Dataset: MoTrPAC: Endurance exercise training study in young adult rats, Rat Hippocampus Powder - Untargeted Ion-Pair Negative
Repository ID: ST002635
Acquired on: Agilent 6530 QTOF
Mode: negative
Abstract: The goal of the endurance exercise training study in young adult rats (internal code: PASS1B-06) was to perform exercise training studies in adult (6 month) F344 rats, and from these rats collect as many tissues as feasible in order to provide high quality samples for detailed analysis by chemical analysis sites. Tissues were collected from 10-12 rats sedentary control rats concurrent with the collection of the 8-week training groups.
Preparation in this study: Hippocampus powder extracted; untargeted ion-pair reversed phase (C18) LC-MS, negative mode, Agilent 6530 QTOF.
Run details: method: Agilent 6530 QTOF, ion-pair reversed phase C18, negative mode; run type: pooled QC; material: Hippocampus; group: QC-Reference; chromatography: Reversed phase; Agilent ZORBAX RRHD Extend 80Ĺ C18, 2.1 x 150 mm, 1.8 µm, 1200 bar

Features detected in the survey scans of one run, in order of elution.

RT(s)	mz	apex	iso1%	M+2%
1040	833.565	6.8e2	-	-
1041	893.631	9.9e2	-	-
1041	920.507	9.0e2	-	-
1041	877.660	7.7e2	-	-
1041	740.523	6.5e2	-	-
1042	785.591	1.6e3	-	-
1042	1076.499	1.5e3	-	-
1042	651.080	8.2e2	-	-
1042	978.593	7.7e2	-	-
1042	770.545	6.9e2	-	-
1042	917.542	6.6e2	-	-
1042	1135.456	6.3e2	-	-
1043	297.280	2.2e3	-	-
1043	857.575	1.4e3	-	-
1043	786.592	1.3e3	-	-
1043	382.257	1.2e3	-	-
1043	937.598	5.9e2	-	-
1043	529.038	5.9e2	-	-
1044	861.572	1.7e3	-	-
1044	965.911	1.3e3	90	-
1044	855.590	9.4e2	-	-
1044	716.596	8.3e2	-	-
1044	736.057	7.1e2	-	-
1044	1031.662	6.0e2	-	-
1045	641.959	8.3e2	-	-
1045	633.032	7.8e2	-	-
1045	836.538	7.8e2	-	-
1046	1143.512	9.3e2	-	-
1046	946.578	8.7e2	-	-
1047	924.506	7.7e2	-	-
1047	839.486	5.9e2	-	-
1047	835.635	5.9e2	-	-
